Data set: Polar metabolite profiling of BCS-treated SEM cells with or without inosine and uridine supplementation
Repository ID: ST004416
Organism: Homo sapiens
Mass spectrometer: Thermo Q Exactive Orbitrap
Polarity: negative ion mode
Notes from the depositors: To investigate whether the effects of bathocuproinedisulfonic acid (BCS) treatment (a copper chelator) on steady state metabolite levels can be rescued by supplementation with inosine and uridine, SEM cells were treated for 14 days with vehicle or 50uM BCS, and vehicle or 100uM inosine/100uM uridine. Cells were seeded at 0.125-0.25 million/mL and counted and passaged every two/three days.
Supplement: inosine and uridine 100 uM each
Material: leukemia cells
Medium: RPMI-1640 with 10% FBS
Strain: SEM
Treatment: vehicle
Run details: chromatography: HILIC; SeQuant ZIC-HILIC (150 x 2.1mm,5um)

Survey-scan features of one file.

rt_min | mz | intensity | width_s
6.66 | 152.982 | 2.1e5 | 26
6.66 | 584.976 | 2.1e5 | 20
6.66 | 127.041 | 2.0e5 | 23
6.66 | 808.122 | 1.9e5 | 16
6.66 | 108.005 | 1.8e5 | 5
6.66 | 151.998 | 1.8e5 | 14
6.66 | 330.052 | 1.7e5 | 19
6.66 | 249.025 | 1.5e5 | 15
6.66 | 232.046 | 1.4e5 | 13
6.66 | 144.008 | 1.3e5 | 14
6.66 | 422.075 | 1.3e5 | 10
6.66 | 198.987 | 1.2e5 | 14
6.66 | 132.869 | 1.1e5 | 9
6.66 | 487.054 | 1.1e5 | 16
6.66 | 629.004 | 1.0e5 | 8
6.68 | 170.995 | 2.7e5 | 17
6.68 | 251.997 | 1.4e5 | 16
6.68 | 153.032 | 1.4e5 | 47
6.68 | 404.086 | 1.3e5 | 16
6.68 | 846.591 | 1.1e5 | 13
6.68 | 372.971 | 8.8e4 | 19
6.70 | 226.997 | 1.0e6 | 22
6.70 | 401.057 | 7.1e5 | 34
6.70 | 325.998 | 2.7e5 | 19
6.70 | 361.077 | 1.4e5 | 23
6.70 | 443.067 | 1.2e5 | 8
6.70 | 394.080 | 9.3e4 | 6
6.70 | 419.083 | 8.5e4 | 16
6.72 | 331.067 | 2.6e5 | 27
6.72 | 465.105 | 2.6e5 | 12
6.72 | 381.031 | 2.2e5 | 34
6.72 | 447.059 | 1.5e5 | 30
6.72 | 330.046 | 1.5e5 | 9
6.72 | 389.073 | 1.4e5 | 16
6.72 | 253.093 | 1.1e5 | 10
6.72 | 202.037 | 9.8e4 | 8
6.72 | 157.088 | 8.3e4 | 7
6.74 | 395.063 | 1.6e6 | 9
6.74 | 413.074 | 5.2e5 | 10
6.74 | 71.014 | 5.1e5 | 7
6.74 | 394.068 | 4.1e5 | 10
6.74 | 167.022 | 3.8e5 | 17
6.74 | 212.076 | 3.7e5 | 75
6.74 | 410.074 | 2.4e5 | 9
6.74 | 393.049 | 1.9e5 | 12
6.74 | 412.078 | 1.8e5 | 7
6.74 | 202.045 | 1.1e5 | 13
6.74 | 248.973 | 1.0e5 | 12
6.74 | 129.017 | 8.8e4 | 10
6.74 | 129.094 | 8.2e4 | 9
6.76 | 350.054 | 6.8e5 | 20
6.76 | 449.074 | 5.7e5 | 27
6.76 | 378.048 | 5.7e5 | 9
6.76 | 405.084 | 4.6e5 | 19
6.76 | 433.079 | 4.4e5 | 26
6.76 | 399.095 | 3.6e5 | 8
6.76 | 467.085 | 2.6e5 | 28
6.76 | 354.057 | 2.3e5 | 9
6.76 | 351.074 | 2.3e5 | 12
6.76 | 377.072 | 1.9e5 | 17
6.76 | 641.017 | 1.8e5 | 15
6.76 | 267.072 | 1.6e5 | 14
6.76 | 448.078 | 1.6e5 | 22
6.76 | 509.095 | 1.5e5 | 10
6.76 | 432.082 | 1.4e5 | 22
6.76 | 475.054 | 1.3e5 | 12
6.76 | 276.041 | 1.2e5 | 15
6.76 | 361.058 | 1.1e5 | 12
6.76 | 398.099 | 1.1e5 | 5
6.76 | 283.067 | 6.7e4 | 8
6.77 | 88.004 | 1.4e6 | 36
6.77 | 365.053 | 1.1e6 | 9
6.77 | 249.042 | 6.5e5 | 31
6.77 | 277.037 | 6.4e5 | 10
6.77 | 477.069 | 5.2e5 | 34
6.77 | 383.064 | 3.1e5 | 10
6.77 | 334.058 | 2.7e5 | 15
6.77 | 263.041 | 1.8e5 | 24
6.77 | 409.079 | 1.5e5 | 19
6.77 | 368.088 | 1.4e5 | 8
6.77 | 435.095 | 1.1e5 | 6
6.77 | 135.972 | 6.2e4 | 6
6.79 | 338.078 | 8.9e5 | 13
6.79 | 369.085 | 5.3e5 | 9
6.79 | 201.052 | 4.5e5 | 14
6.79 | 100.986 | 1.5e5 | 72
6.79 | 363.093 | 1.4e5 | 19
6.79 | 321.064 | 1.2e5 | 12
6.79 | 131.025 | 1.2e5 | 10
6.79 | 387.078 | 1.0e5 | 8
6.79 | 744.557 | 7.9e4 | 10
6.81 | 293.069 | 1.8e5 | 19
6.81 | 239.004 | 1.1e5 | 7
6.81 | 379.051 | 7.9e4 | 7
6.83 | 366.073 | 9.6e5 | 15
6.83 | 144.031 | 2.0e5 | 12
6.83 | 476.072 | 1.5e5 | 12
6.83 | 146.019 | 1.1e5 | 16
6.85 | 316.991 | 7.7e5 | 17
6.85 | 396.970 | 5.8e5 | 29
